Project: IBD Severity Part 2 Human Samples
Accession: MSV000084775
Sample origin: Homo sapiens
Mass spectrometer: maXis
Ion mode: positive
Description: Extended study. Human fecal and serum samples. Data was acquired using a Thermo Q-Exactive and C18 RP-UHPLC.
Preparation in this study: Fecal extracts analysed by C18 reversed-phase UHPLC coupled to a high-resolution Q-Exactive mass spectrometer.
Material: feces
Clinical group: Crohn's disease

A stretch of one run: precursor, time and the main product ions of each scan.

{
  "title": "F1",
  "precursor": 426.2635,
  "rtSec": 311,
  "ions": [[271.1706,9],[317.2256,10],[335.2368,42],[336.2418,11],[353.2478,100],[354.2501,24],[371.2587,51],[372.2625,12],[389.2691,12],[399.2393,11],[408.2420,11],[408.7444,10],[409.2026,11],[417.2478,12]]
}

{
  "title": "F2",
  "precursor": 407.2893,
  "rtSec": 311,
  "ions": [[145.1017,26],[147.1180,20],[157.1017,21],[171.1171,25],[197.1322,35],[199.1484,31],[211.1486,24],[213.1640,54],[243.1386,82],[307.2419,67],[308.2460,23],[335.2376,36],[353.2474,100],[354.2519,29]]
}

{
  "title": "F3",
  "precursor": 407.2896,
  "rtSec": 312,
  "ions": [[107.0861,26],[145.1017,37],[147.1165,36],[157.1010,31],[159.1174,31],[163.1120,26],[197.1330,44],[199.1485,42],[213.1642,100],[243.1379,100],[307.2424,88],[335.2374,42],[353.2468,98],[354.2514,34]]
}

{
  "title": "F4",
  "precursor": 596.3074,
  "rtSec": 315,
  "ions": [[378.8528,40],[578.2756,64],[594.2740,100]]
}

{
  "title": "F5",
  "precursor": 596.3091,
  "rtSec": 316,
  "ions": [[413.2649,15],[431.2730,7],[443.1726,7],[485.1895,7],[511.2134,6],[529.2191,6],[560.3156,5],[578.2878,10],[579.2775,6],[594.2704,11],[594.3394,100]]
}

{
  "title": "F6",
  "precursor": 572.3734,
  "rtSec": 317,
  "ions": [[136.0773,14],[165.0563,40],[182.0815,100],[209.1351,19],[213.1630,18],[227.1420,11],[227.1775,16],[264.1226,13],[319.2444,28],[320.2459,14],[337.2542,82],[338.2551,15],[518.3253,53],[519.3303,27]]
}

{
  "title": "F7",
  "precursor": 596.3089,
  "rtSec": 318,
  "ions": [[116.0097,18],[443.1769,29],[578.2866,30],[594.2852,24],[594.3438,100]]
}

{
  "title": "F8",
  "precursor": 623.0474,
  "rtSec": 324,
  "ions": [[290.9267,5],[331.9530,7],[351.9639,7],[352.9491,5],[353.9580,6],[393.9693,18],[413.9791,13],[415.9738,15],[455.9877,18],[475.9935,20],[477.9907,41],[540.0058,100],[541.0125,12],[558.0178,29]]
}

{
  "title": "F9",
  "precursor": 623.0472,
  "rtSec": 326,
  "ions": [[331.9518,10],[351.9612,7],[393.9708,19],[413.9784,15],[415.9713,9],[455.9857,15],[457.9854,7],[475.9947,19],[477.9886,36],[540.0068,100],[541.0085,10],[558.0162,31]]
}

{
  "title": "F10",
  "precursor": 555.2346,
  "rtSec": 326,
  "ions": [[136.9205,43],[265.1259,50],[395.2917,88],[396.3053,43],[405.1628,47],[451.2054,100],[493.2197,49],[495.2014,78],[496.2141,54],[507.2016,44],[516.3134,83],[517.3137,46],[534.3240,66],[553.2490,50]]
}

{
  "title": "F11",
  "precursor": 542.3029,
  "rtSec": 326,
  "ions": [[162.1138,100],[163.1155,10],[224.9391,4],[279.8664,4],[466.2545,6],[476.2401,4],[483.2082,13],[484.2184,9]]
}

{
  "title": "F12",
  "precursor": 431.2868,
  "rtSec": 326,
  "ions": [[155.0861,66],[198.9412,64],[268.9586,64],[429.2372,100],[429.2691,96]]
}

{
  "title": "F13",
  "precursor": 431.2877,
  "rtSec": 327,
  "ions": [[133.1033,9],[145.1026,11],[159.1179,19],[185.1326,11],[199.1476,11],[213.1626,11],[227.1811,15],[355.2636,100],[356.2679,36],[393.2112,37],[394.2155,10],[411.2214,56],[412.2270,16],[429.2316,74]]
}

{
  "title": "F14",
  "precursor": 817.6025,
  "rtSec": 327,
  "ions": [[337.2534,4],[355.2639,98],[356.2674,27],[357.2711,4],[373.2744,100],[374.2780,26],[375.2800,4],[391.2850,5]]
}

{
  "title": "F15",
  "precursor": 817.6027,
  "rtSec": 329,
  "ions": [[337.2527,4],[355.2639,100],[356.2674,27],[357.2702,3],[373.2743,98],[374.2775,27],[375.2809,3],[391.2843,5]]
}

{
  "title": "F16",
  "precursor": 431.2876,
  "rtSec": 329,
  "ions": [[119.0860,10],[145.1013,14],[147.1173,13],[159.1184,14],[199.1502,12],[213.1646,14],[227.1788,13],[355.2639,100],[356.2675,45],[393.2107,38],[394.2165,12],[411.2213,76],[412.2261,24],[429.2323,77]]
}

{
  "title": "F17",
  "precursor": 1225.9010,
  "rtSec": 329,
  "ions": [[355.2645,8],[373.2747,35],[374.2791,9],[391.2870,5],[799.5728,10],[800.5779,6],[817.5828,100],[818.5866,54],[819.5884,17],[820.5934,3]]
}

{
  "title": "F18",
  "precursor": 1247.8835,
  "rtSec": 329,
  "ions": [[426.3218,3],[431.2774,25],[432.2811,5],[817.5883,4],[818.5839,5],[839.5654,100],[840.5685,53],[841.5720,13],[855.5324,3]]
}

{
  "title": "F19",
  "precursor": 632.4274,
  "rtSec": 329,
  "ions": [[355.2643,100],[356.2676,24],[357.2715,3],[373.2745,40],[374.2784,10],[410.2574,6],[428.2659,5],[428.7686,4],[431.2770,7],[437.2708,5],[437.7760,3],[447.2434,6],[465.2541,13],[466.2554,4]]
}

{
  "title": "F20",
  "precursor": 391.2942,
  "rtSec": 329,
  "ions": [[105.0701,29],[107.0859,31],[119.0857,32],[133.1017,38],[145.1005,32],[147.1176,29],[157.1013,19],[159.1163,33],[161.1321,38],[171.1187,24],[185.1327,21],[213.1651,60],[355.2644,100],[356.2687,20]]
}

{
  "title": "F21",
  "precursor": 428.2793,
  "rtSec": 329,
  "ions": [[213.1638,3],[245.1543,5],[337.2533,4],[355.2634,100],[356.2668,25],[357.2695,3],[373.2744,6]]
}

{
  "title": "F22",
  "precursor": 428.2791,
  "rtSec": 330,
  "ions": [[213.1621,6],[227.1433,4],[245.1555,4],[337.2539,5],[355.2643,100],[356.2678,27],[373.2722,8],[374.2808,5],[411.2268,3]]
}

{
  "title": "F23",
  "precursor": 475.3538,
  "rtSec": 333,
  "ions": [[362.8496,7],[393.2146,8],[432.2865,7],[472.3034,100],[473.3050,32]]
}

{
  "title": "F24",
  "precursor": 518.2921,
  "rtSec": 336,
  "ions": [[395.2263,42],[396.2252,11],[413.2364,74],[414.2385,14],[431.2468,80],[432.2492,25],[433.2498,3],[449.2575,100],[450.2621,21],[451.2623,6],[467.2692,15],[468.2744,10],[477.2559,4],[485.2796,5]]
}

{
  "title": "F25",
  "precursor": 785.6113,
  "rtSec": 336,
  "ions": [[147.1174,4],[161.1306,9],[189.1705,5],[201.1673,4],[207.1461,4],[209.1522,4],[229.1979,11],[261.1812,4],[339.2632,11],[357.2790,100],[358.2810,30],[359.2876,4],[622.0368,4],[729.1101,4]]
}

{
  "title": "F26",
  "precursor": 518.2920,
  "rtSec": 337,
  "ions": [[395.2306,27],[396.2287,8],[413.2375,88],[414.2469,20],[431.2466,75],[432.2498,24],[449.2589,100],[450.2605,36],[451.2696,7],[467.2685,30],[468.2693,14],[477.2648,5],[495.2639,7],[515.3481,6]]
}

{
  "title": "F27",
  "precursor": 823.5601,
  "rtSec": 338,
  "ions": [[357.2802,38],[358.2805,8],[413.2376,15],[431.2482,45],[432.2497,14],[449.2593,54],[450.2607,14],[467.2673,100],[468.2726,27],[469.2751,9],[485.2775,7],[787.5170,9],[805.5312,16],[806.5277,12]]
}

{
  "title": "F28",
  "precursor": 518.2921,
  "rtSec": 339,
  "ions": [[395.2255,28],[396.2287,9],[413.2361,61],[414.2369,15],[415.2453,4],[431.2473,96],[432.2516,25],[433.2567,5],[449.2585,75],[450.2623,20],[451.2654,4],[467.2677,100],[468.2705,30],[469.2710,4]]
}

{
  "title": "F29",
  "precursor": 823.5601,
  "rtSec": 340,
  "ions": [[357.2779,28],[358.2811,9],[413.2391,17],[414.2405,9],[431.2490,54],[432.2500,11],[449.2550,57],[450.2614,18],[467.2668,100],[468.2720,22],[469.2733,6],[787.5263,9],[805.5290,13],[806.5305,11]]
}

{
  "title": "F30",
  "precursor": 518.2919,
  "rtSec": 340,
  "ions": [[395.2266,29],[396.2293,8],[413.2368,55],[414.2432,16],[415.2382,3],[431.2477,94],[432.2488,27],[433.2522,3],[449.2574,87],[450.2611,22],[467.2675,100],[468.2721,32],[469.2758,6],[470.2732,3]]
}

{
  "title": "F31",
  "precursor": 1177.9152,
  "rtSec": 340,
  "ions": [[339.2686,3],[357.2791,100],[358.2812,21],[359.2815,6],[375.2897,22],[376.2908,6],[749.5727,3],[750.5750,4],[767.5838,4]]
}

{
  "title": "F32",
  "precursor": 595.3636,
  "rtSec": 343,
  "ions": [[126.0972,4],[159.1162,5],[180.1024,100],[181.1050,9],[301.1485,5],[303.1696,52],[304.1765,8],[343.1664,10],[344.1850,6],[345.1834,8],[468.2546,8],[470.2631,4],[556.2609,4],[593.3208,5]]
}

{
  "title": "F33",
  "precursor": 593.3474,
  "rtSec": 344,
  "ions": [[124.0752,6],[180.1022,100],[181.1071,13],[188.0722,3],[205.0992,3],[303.1707,47],[304.1752,14],[337.2522,5],[343.1648,16],[344.1685,10],[468.2491,8],[541.3413,4]]
}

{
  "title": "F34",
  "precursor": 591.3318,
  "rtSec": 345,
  "ions": [[122.0596,3],[124.0756,4],[164.0694,4],[180.1023,100],[181.1054,10],[301.1555,34],[302.1582,8],[303.1706,37],[304.1735,10],[343.1655,21],[344.1726,13],[345.1763,4],[466.2328,5],[468.2494,14]]
}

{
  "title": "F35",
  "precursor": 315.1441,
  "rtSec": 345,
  "ions": [[122.0609,9],[166.0857,4],[180.1023,100],[181.1048,13],[196.0658,5],[204.0338,22],[205.0381,5],[215.1156,5],[222.0459,25],[224.0601,6],[240.0573,18],[258.0688,11]]
}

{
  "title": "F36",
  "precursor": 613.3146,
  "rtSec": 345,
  "ions": [[146.0606,9],[190.0841,21],[202.0851,66],[203.0894,13],[311.1358,94],[312.1421,12],[313.1527,100],[314.1550,21],[323.1377,35],[325.1538,47],[326.1528,11],[488.2199,9],[490.2329,27],[491.2319,9]]
}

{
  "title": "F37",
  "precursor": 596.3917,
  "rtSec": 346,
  "ions": [[180.1028,100],[181.1061,26],[188.0727,14],[205.0951,10],[301.1543,14],[302.1598,17],[303.1711,28],[304.1703,20],[337.2539,18],[343.1622,14],[344.1699,16],[345.1736,13],[541.3460,17],[555.2717,14]]
}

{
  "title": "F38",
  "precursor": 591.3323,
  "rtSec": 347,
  "ions": [[122.0605,5],[124.0763,4],[180.1024,100],[181.1057,13],[301.1553,39],[302.1578,10],[303.1709,28],[304.1743,5],[343.1655,23],[344.1721,18],[345.1762,4],[466.2363,7],[468.2483,11]]
}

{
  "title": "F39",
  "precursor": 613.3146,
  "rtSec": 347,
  "ions": [[202.0845,58],[311.1360,78],[312.1400,11],[313.1541,100],[314.1533,26],[323.1362,45],[324.1384,11],[325.1514,61],[326.1579,24],[367.1655,16],[395.2290,16],[488.2157,22],[490.2365,15],[611.2773,18]]
}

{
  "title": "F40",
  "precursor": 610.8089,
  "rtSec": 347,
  "ions": [[117.9993,29],[311.1371,100],[312.1422,32],[313.1531,53],[323.1389,73],[325.1509,47],[417.0925,27],[488.2142,29],[490.2276,28],[491.2310,16],[494.5717,16]]
}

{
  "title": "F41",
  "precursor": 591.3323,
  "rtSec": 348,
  "ions": [[122.0603,7],[164.0722,3],[166.0884,3],[180.1022,100],[181.1052,9],[301.1557,52],[302.1613,10],[303.1719,18],[304.1769,3],[343.1650,33],[344.1720,20],[466.2353,10],[467.2413,3],[468.2481,5]]
}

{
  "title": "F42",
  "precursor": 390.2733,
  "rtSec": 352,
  "ions": [[81.0704,11],[85.0270,19],[107.0879,13],[147.1167,13],[159.1192,15],[173.1341,14],[199.1478,14],[213.1611,12],[241.1612,12],[319.2449,11],[337.2529,48],[338.2556,25],[355.2638,100],[356.2690,31]]
}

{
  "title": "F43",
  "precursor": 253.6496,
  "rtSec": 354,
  "ions": [[95.0861,14],[107.0863,12],[119.0871,14],[161.1322,11],[178.1008,12],[187.1062,44],[196.1100,20],[197.1121,27],[205.1159,13],[206.1157,28],[215.1208,79],[224.1244,100],[225.1303,10],[233.1294,11]]
}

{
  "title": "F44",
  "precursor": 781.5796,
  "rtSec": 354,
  "ions": [[337.2549,21],[355.2632,86],[356.2658,22],[357.2757,7],[373.2747,100],[374.2773,31],[375.2841,5],[391.2842,48],[392.2885,16],[393.2907,3]]
}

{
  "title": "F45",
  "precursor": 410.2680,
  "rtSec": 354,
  "ions": [[159.1151,8],[161.1344,10],[213.1640,8],[247.1693,9],[319.2396,8],[337.2522,45],[338.2574,9],[355.2635,100],[356.2657,28],[357.2769,9],[373.2743,39],[374.2772,10],[392.2457,10],[392.7446,6]]
}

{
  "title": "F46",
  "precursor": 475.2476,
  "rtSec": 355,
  "ions": [[395.2283,10],[411.2178,10],[413.2299,9],[413.2672,10],[429.2332,47],[430.2364,14],[431.2475,27],[432.2582,6],[447.2408,100],[448.2466,18],[449.2536,15],[465.2549,17],[466.2567,8],[467.2761,8]]
}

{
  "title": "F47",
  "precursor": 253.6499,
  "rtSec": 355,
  "ions": [[91.0539,12],[112.9927,17],[119.0862,24],[154.0767,11],[159.1163,12],[181.0867,13],[187.1065,14],[188.1032,11],[195.1049,11],[197.1075,15],[206.1141,22],[214.1261,11],[215.1198,51],[224.1241,100]]
}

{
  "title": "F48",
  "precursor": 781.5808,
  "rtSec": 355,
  "ions": [[157.0842,5],[337.2534,15],[338.2530,3],[355.2644,63],[356.2688,14],[357.2749,11],[373.2750,100],[374.2789,21],[391.2844,32],[392.2840,3],[586.1934,3]]
}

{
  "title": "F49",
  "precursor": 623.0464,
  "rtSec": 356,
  "ions": [[289.9433,7],[331.9551,13],[351.9609,9],[393.9698,17],[413.9767,17],[415.9740,15],[455.9886,21],[457.9776,6],[475.9939,20],[477.9890,37],[478.9852,6],[540.0047,100],[541.0056,17],[558.0205,24]]
}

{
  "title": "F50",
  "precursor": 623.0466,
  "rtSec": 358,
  "ions": [[289.9463,5],[290.9279,5],[291.9396,5],[331.9534,9],[351.9592,6],[393.9692,16],[413.9780,10],[415.9727,12],[455.9902,17],[475.9938,22],[477.9880,30],[540.0056,100],[541.0101,11],[558.0166,31]]
}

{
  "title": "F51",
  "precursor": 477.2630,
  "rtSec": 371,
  "ions": [[395.2240,12],[396.2253,4],[413.2350,26],[414.2362,8],[431.2472,79],[432.2518,22],[433.2608,5],[449.2581,100],[450.2607,33],[451.2597,7],[453.2552,3],[467.2689,14],[468.2729,7]]
}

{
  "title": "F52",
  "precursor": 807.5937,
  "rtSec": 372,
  "ions": [[357.2789,20],[358.2814,5],[415.2822,100],[416.2862,27],[417.2879,5],[433.2917,21],[434.2968,5],[449.2561,4],[805.5280,4]]
}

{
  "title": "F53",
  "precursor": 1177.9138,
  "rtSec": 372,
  "ions": [[357.2794,100],[358.2826,24],[359.2882,3],[375.2901,35],[376.2929,9],[393.3006,10],[749.5718,5],[785.5925,22],[786.5955,16],[787.5983,4]]
}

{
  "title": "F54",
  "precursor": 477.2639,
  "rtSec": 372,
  "ions": [[357.2779,4],[395.2251,19],[396.2310,4],[413.2363,27],[414.2414,9],[431.2471,74],[432.2506,18],[449.2574,100],[450.2606,30],[451.2636,5],[467.2704,19],[468.2711,5]]
}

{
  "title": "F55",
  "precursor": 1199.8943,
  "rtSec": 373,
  "ions": [[357.2812,5],[415.2824,100],[416.2864,22],[417.2885,3],[433.2927,25],[434.2957,5],[611.4257,3],[807.5758,33],[808.5753,15],[809.5807,4]]
}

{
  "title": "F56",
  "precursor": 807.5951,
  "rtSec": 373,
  "ions": [[357.2786,11],[358.2812,3],[415.2820,100],[416.2854,26],[417.2901,4],[433.2914,23],[434.2939,6]]
}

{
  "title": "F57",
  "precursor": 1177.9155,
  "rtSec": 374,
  "ions": [[339.2629,3],[357.2806,100],[358.2835,28],[359.2885,3],[375.2897,37],[376.2911,7],[393.2995,7],[749.5698,5],[750.5716,5],[785.5913,19],[786.6028,10],[787.6025,4]]
}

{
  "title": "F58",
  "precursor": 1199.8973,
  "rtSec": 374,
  "ions": [[415.2819,100],[416.2844,25],[417.2806,4],[433.2901,16],[434.2971,4],[440.2799,3],[611.4288,3],[805.1000,3],[807.5746,28],[808.5811,12],[809.5814,7],[810.5724,3]]
}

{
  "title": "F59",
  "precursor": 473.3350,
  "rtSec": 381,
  "ions": [[248.0362,65],[292.8932,35],[306.2782,89],[447.2415,38],[471.3076,100]]
}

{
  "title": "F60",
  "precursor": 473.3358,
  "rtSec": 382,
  "ions": [[265.8846,24],[288.9167,26],[306.2747,26],[429.2327,68],[447.2374,100],[448.2541,44],[471.2955,31]]
}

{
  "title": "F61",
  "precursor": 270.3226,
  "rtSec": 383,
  "ions": [[69.0697,6],[84.9592,8],[85.1018,10],[102.1291,6],[114.1291,11],[132.9282,7],[186.2224,100],[187.2240,25],[216.1359,7],[241.9197,6]]
}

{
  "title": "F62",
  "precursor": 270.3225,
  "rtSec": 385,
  "ions": [[57.0731,4],[84.9591,7],[85.1021,4],[100.1123,5],[102.1277,6],[184.2059,15],[186.2215,100],[187.2258,17]]
}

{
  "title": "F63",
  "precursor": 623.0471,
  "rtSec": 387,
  "ions": [[125.9915,6],[289.9444,6],[331.9545,13],[349.9629,5],[393.9718,18],[413.9742,13],[415.9751,14],[455.9865,17],[457.9801,7],[475.9959,23],[477.9908,35],[540.0053,100],[541.0111,9],[558.0178,31]]
}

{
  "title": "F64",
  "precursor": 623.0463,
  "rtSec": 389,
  "ions": [[125.9928,5],[289.9441,5],[331.9542,13],[351.9614,7],[393.9706,14],[413.9764,10],[415.9740,11],[455.9892,19],[457.9870,6],[475.9958,20],[477.9879,44],[540.0056,100],[541.0084,11],[558.0156,30]]
}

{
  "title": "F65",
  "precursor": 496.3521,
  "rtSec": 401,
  "ions": [[86.0958,11],[104.1079,28],[124.9984,7],[184.0733,100],[185.0749,8],[219.1426,3],[257.2532,3],[258.1093,5],[478.3256,3]]
}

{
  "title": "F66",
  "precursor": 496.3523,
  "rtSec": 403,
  "ions": [[86.0956,15],[104.1072,41],[105.1118,4],[125.0013,10],[184.0742,100],[185.0782,3],[258.1095,6],[313.2726,4]]
}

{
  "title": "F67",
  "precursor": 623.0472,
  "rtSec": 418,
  "ions": [[331.9536,8],[351.9588,8],[393.9691,21],[413.9760,13],[415.9733,15],[455.9865,14],[475.9928,22],[477.9903,43],[540.0067,100],[541.0067,15],[558.0183,30],[559.0182,6]]
}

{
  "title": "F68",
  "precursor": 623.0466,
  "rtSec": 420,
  "ions": [[309.9510,8],[331.9520,8],[351.9601,8],[393.9711,19],[413.9753,17],[415.9713,20],[455.9850,19],[475.9937,23],[477.9888,44],[478.9940,7],[540.0054,100],[541.0112,12],[558.0198,33],[559.0245,8]]
}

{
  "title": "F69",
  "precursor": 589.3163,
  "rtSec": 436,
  "ions": [[180.1016,21],[299.1419,4],[301.1170,4],[301.1550,100],[302.1576,21],[466.2331,12]]
}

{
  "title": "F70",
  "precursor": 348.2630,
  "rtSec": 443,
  "ions": [[120.0802,100],[121.0840,18],[123.0411,7],[131.0526,16],[162.9181,7],[166.0881,59],[280.8760,6]]
}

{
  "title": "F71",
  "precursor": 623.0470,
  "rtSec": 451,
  "ions": [[289.9445,7],[331.9546,5],[351.9603,5],[393.9711,20],[413.9823,11],[415.9719,14],[455.9838,12],[457.9842,6],[475.9975,18],[477.9897,34],[540.0065,100],[541.0078,13],[558.0161,37],[559.0248,5]]
}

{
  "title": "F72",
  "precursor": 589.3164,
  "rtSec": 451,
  "ions": [[180.1021,33],[181.1084,5],[297.1249,4],[299.1395,100],[300.1425,19],[301.1520,6],[303.1691,17],[304.1713,3],[464.2185,19]]
}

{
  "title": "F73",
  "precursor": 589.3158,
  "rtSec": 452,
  "ions": [[180.1034,28],[285.1231,4],[297.1261,3],[299.1396,100],[300.1427,23],[301.1538,12],[303.1712,19],[304.1703,4],[464.2167,16]]
}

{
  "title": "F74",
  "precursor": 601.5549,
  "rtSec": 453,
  "ions": [[125.0967,15],[135.1169,19],[139.1124,13],[149.1335,24],[163.1493,11],[167.1424,15],[181.1597,13],[199.1698,13],[209.1926,15],[247.2428,61],[265.2528,100],[266.2582,14],[283.2643,85],[284.2684,19]]
}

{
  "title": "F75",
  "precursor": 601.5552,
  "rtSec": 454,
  "ions": [[97.0656,19],[121.1021,20],[123.1149,13],[135.1175,26],[149.1326,21],[163.1488,16],[167.1409,16],[171.1372,20],[177.1661,19],[247.2420,56],[265.2522,100],[266.2576,19],[283.2649,67],[284.2667,19]]
}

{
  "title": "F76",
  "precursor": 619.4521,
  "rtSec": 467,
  "ions": [[329.9553,5],[331.9541,7],[351.9598,6],[391.9742,4],[393.9710,29],[413.9766,13],[415.9714,17],[455.9877,25],[457.9901,5],[475.9964,29],[477.9894,49],[540.0073,100],[541.0118,9],[558.0162,23]]
}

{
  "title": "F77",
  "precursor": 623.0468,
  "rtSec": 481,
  "ions": [[291.9393,5],[331.9543,6],[353.9559,6],[393.9722,14],[413.9783,13],[415.9703,11],[455.9900,24],[456.9879,5],[475.9972,24],[477.9878,34],[540.0065,100],[541.0085,12],[558.0182,25]]
}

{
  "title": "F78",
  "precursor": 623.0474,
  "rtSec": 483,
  "ions": [[331.9547,7],[351.9559,5],[353.9550,7],[393.9703,14],[413.9799,7],[415.9738,12],[455.9883,19],[475.9913,14],[477.9895,35],[540.0065,100],[541.0125,12],[558.0156,31]]
}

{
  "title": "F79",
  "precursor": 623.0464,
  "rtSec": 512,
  "ions": [[289.9439,6],[331.9521,8],[351.9613,8],[393.9723,19],[413.9761,13],[415.9708,11],[416.9575,7],[455.9887,19],[475.9937,19],[477.9904,46],[540.0056,100],[541.0070,12],[558.0167,39],[559.0230,6]]
}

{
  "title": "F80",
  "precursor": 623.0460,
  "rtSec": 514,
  "ions": [[289.9398,5],[333.9450,5],[353.9534,5],[371.9666,5],[393.9703,20],[413.9767,17],[415.9777,13],[455.9866,20],[457.9831,6],[475.9923,21],[477.9888,39],[540.0064,100],[541.0072,15],[558.0174,41]]
}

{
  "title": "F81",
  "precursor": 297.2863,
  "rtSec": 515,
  "ions": [[67.0545,28],[69.0702,83],[79.0547,57],[81.0703,65],[83.0860,89],[93.0703,100],[95.0855,85],[97.0647,61],[97.1025,35],[107.0865,67],[109.1014,35],[111.0822,30],[121.1015,51],[135.1167,46]]
}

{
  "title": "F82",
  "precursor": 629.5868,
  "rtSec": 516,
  "ions": [[97.1017,7],[135.1151,6],[149.1321,7],[163.1494,9],[165.1611,6],[181.1591,6],[223.2485,7],[247.2428,39],[248.2437,7],[265.2534,53],[266.2585,13],[297.2789,100],[298.2811,13],[337.2712,5]]
}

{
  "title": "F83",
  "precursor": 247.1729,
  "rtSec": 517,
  "ions": [[107.0863,7],[115.9621,10],[121.1020,4],[124.0864,100],[125.0913,13],[135.1172,6],[148.0885,18],[163.1470,5],[165.1127,16],[189.1164,5]]
}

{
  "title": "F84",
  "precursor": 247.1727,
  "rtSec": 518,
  "ions": [[83.0609,10],[93.0709,7],[107.0612,7],[107.0845,4],[124.0875,100],[125.0892,5],[135.1163,4],[148.0892,15],[165.1130,14],[221.1519,4]]
}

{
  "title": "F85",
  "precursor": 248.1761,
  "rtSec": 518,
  "ions": [[79.0562,5],[107.0603,6],[124.0873,100],[125.0907,14],[148.0884,17],[165.1136,8],[167.8640,3],[206.1415,5]]
}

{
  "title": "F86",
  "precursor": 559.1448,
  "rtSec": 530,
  "ions": [[80.9492,100],[194.9545,37],[225.0560,46],[256.2657,41],[285.0116,77],[286.0201,38],[367.2506,37]]
}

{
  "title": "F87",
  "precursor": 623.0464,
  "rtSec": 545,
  "ions": [[329.9607,7],[331.9567,7],[351.9583,7],[391.9749,6],[393.9708,18],[413.9766,12],[415.9726,11],[455.9866,17],[475.9952,19],[477.9904,43],[540.0056,100],[541.0060,11],[558.0168,31],[559.0167,7]]
}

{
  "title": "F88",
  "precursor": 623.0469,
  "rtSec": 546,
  "ions": [[331.9586,9],[333.9548,5],[351.9605,5],[353.9619,5],[393.9714,22],[413.9768,12],[415.9692,15],[455.9901,23],[457.9840,5],[475.9930,14],[477.9903,39],[540.0060,100],[541.0078,12],[558.0164,29]]
}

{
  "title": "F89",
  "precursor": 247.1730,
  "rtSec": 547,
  "ions": [[107.0605,11],[124.0874,100],[125.0925,8],[127.9702,5],[148.0862,13]]
}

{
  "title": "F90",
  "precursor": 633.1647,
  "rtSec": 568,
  "ions": [[80.9475,33],[223.0654,36],[226.0484,34],[244.8430,31],[285.8078,37],[287.0028,34],[299.0747,44],[302.0778,27],[355.0719,69],[357.0684,100],[361.0380,45],[373.0959,46],[446.7051,27],[631.4657,26]]
}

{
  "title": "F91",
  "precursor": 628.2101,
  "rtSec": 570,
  "ions": [[223.0639,46],[224.0706,12],[225.0461,13],[281.0494,16],[285.0054,29],[286.0127,11],[299.0632,31],[300.0666,15],[355.0721,100],[356.0712,29],[357.0724,25],[359.0303,14],[371.1005,22],[429.0856,11]]
}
